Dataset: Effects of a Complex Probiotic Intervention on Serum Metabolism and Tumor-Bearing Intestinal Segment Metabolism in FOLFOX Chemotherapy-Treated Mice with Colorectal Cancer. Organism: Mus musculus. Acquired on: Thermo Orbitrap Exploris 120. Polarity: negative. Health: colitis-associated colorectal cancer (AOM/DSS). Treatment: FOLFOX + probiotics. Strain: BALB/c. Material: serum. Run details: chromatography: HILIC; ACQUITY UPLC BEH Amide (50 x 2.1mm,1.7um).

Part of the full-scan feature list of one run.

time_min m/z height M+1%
2.49 217.877 8.1e4 -
2.49 229.032 4.3e4 -
2.49 251.014 3.9e4 -
2.50 595.287 5.8e5 -
2.50 261.007 7.6e4 -
2.50 515.241 3.7e4 -
2.52 382.168 3.3e4 -
2.53 141.016 1.8e6 -
2.54 103.035 1.4e6 -
2.54 643.287 1.4e6 37
2.54 341.083 8.4e5 10
2.54 254.014 3.9e5 -
2.54 139.026 2.1e5 -
2.54 360.184 2.0e5 -
2.54 267.993 1.5e5 -
2.54 300.951 1.3e5 -
2.54 212.023 1.2e5 -
2.54 158.938 7.3e4 -
2.54 145.014 5.6e4 -
2.54 389.020 5.6e4 -
2.54 260.077 5.3e4 -
2.54 136.863 5.2e4 -
2.54 274.103 5.0e4 -
2.54 283.967 4.8e4 -
2.54 112.015 4.7e4 -
2.54 404.993 4.5e4 -
2.54 236.952 4.3e4 -
2.54 195.905 3.8e4 -
2.54 489.971 3.8e4 -
2.54 368.944 3.5e4 -
2.54 81.045 3.4e4 -
2.54 352.212 3.4e4 -
2.54 135.971 3.2e4 -
2.54 165.019 3.2e4 -
2.54 223.797 2.6e4 -
2.54 480.076 2.5e4 -
2.54 126.905 2.5e4 -
2.54 171.138 2.4e4 -
2.54 283.284 2.3e4 -
2.54 135.045 2.2e4 -
2.54 265.074 2.2e4 -
2.54 82.954 2.2e4 -
2.55 358.168 1.0e6 22
2.55 109.040 6.5e5 -
2.55 701.290 3.2e5 -
2.55 106.041 3.1e5 -
2.55 704.264 3.0e5 -
2.55 194.905 2.5e5 -
2.55 720.238 2.2e5 -
2.55 165.005 2.1e5 -
2.55 395.099 2.0e5 -
2.55 75.008 1.9e5 -
2.55 140.010 1.7e5 -
2.55 204.030 1.7e5 -
2.55 95.025 1.2e5 -
2.55 184.012 1.1e5 -
2.55 96.020 1.0e5 -
2.55 125.900 1.0e5 -
2.55 160.040 9.6e4 -
2.55 170.833 7.1e4 -
2.55 253.144 5.8e4 -
2.55 167.020 5.5e4 -
2.55 394.102 5.4e4 -
2.55 200.042 5.1e4 -
2.55 97.004 4.7e4 -
2.55 356.170 4.7e4 -
2.55 168.836 4.6e4 -
2.55 172.957 4.2e4 -
2.55 206.045 4.2e4 -
2.55 158.020 4.1e4 -
2.55 157.036 4.0e4 -
2.55 157.086 3.1e4 -
2.55 99.021 3.0e4 -
2.55 263.037 2.4e4 -
2.55 220.031 2.3e4 -
2.55 315.067 2.3e4 -
2.55 277.103 2.3e4 -
2.55 229.065 2.2e4 -
2.55 207.004 2.1e4 -
2.55 117.928 2.1e4 -
2.55 128.071 2.0e4 -
2.55 127.026 2.0e4 -
2.57 597.302 4.8e5 -
2.57 173.026 2.1e5 -
2.57 617.272 1.3e5 -
2.57 172.029 5.3e4 -
2.57 159.010 3.7e4 -
2.57 235.953 3.4e4 -
2.57 264.021 3.3e4 -
2.58 282.083 3.5e5 11
2.59 330.031 7.6e4 -
2.59 425.122 7.3e4 -
2.59 243.159 6.0e4 -
2.59 147.962 3.0e4 -
2.59 303.094 2.9e4 -
2.59 244.018 2.9e4 -
2.59 255.018 2.8e4 -
2.59 279.046 2.6e4 -
2.60 571.287 5.1e5 -
2.60 322.060 2.1e5 -
2.60 306.084 1.0e5 -
2.60 299.081 7.1e4 -
2.60 340.032 6.9e4 -
2.60 265.022 6.8e4 -
2.60 146.045 6.7e4 -
2.60 325.034 6.5e4 -
2.60 427.117 5.5e4 -
2.60 309.057 5.1e4 -
2.60 544.266 4.8e4 -
2.60 102.031 3.1e4 -
2.60 341.030 2.9e4 -
2.61 160.061 1.8e6 7
2.61 119.034 1.1e6 4
2.61 228.083 5.3e5 -
2.61 330.166 4.8e5 13
2.61 249.048 4.6e5 -
2.61 246.074 2.4e5 -
2.61 116.035 1.2e5 -
2.61 262.048 9.6e4 -
2.61 351.131 7.6e4 -
2.61 216.087 7.5e4 -
2.61 143.991 7.0e4 -
2.61 157.025 5.0e4 -
2.61 134.047 4.3e4 -
2.61 252.098 3.5e4 -
2.61 451.089 2.8e4 -
2.63 283.077 1.0e6 -
2.63 385.160 6.2e5 18
2.63 307.083 3.5e5 12
2.63 189.066 2.8e5 9
2.63 256.058 2.3e5 11
2.63 340.124 2.0e5 -
2.63 366.202 1.9e5 -
2.63 369.177 1.7e5 -
2.63 87.020 1.5e5 -
2.63 356.153 1.5e5 -
2.63 277.073 1.5e5 -
2.63 327.191 1.4e5 -
2.63 278.087 1.2e5 -
2.63 285.084 1.1e5 -
2.63 299.097 1.0e5 -
2.63 427.171 1.0e5 -
2.63 197.092 1.0e5 -
2.63 374.144 9.4e4 -
2.63 248.092 9.2e4 -
2.63 244.082 8.7e4 -
2.63 262.092 8.1e4 -
2.63 365.088 7.6e4 -
2.63 269.087 7.1e4 -
2.63 288.060 7.1e4 -
2.63 175.097 6.6e4 -
2.63 205.028 6.3e4 -
2.63 317.147 6.1e4 -
2.63 198.089 4.5e4 -
2.63 171.040 4.2e4 -
2.63 217.061 3.9e4 -
2.63 255.250 3.8e4 -
2.63 165.068 3.1e4 -
2.63 208.118 3.0e4 -
2.63 163.024 2.7e4 -
2.63 156.066 2.7e4 -
2.63 213.185 2.4e4 -
2.64 103.035 1.4e6 -
2.64 179.055 1.3e6 8
2.64 366.108 1.2e6 -
2.64 98.024 1.1e6 5
2.64 159.040 2.9e5 -
2.64 310.150 2.7e5 13
2.64 288.075 2.7e5 -
2.64 319.090 2.6e5 -
2.64 212.090 2.2e5 -
2.64 293.207 2.2e5 -
2.64 214.108 2.1e5 26
2.64 158.082 1.9e5 -
2.64 191.019 1.6e5 -
2.64 200.092 1.3e5 -
2.64 291.094 9.4e4 -
2.64 383.145 9.4e4 -
2.64 209.066 9.3e4 -
2.64 71.014 9.0e4 -
2.64 294.178 8.4e4 -
2.64 228.063 8.2e4 -
2.64 324.092 8.1e4 -
2.64 296.226 7.4e4 -
2.64 131.084 7.1e4 -
2.64 306.048 6.7e4 -
2.64 85.029 6.5e4 -
2.64 267.082 5.9e4 -
2.64 337.094 5.9e4 -
2.64 113.035 5.2e4 -
2.64 242.175 5.1e4 -
2.64 253.056 4.6e4 -
2.64 232.064 4.3e4 -
2.64 241.038 4.2e4 -
2.64 310.125 3.9e4 -
2.64 316.117 3.8e4 -
2.64 335.079 3.6e4 -
2.64 304.033 3.1e4 -
2.64 140.035 2.5e4 -
2.64 183.077 2.3e4 -
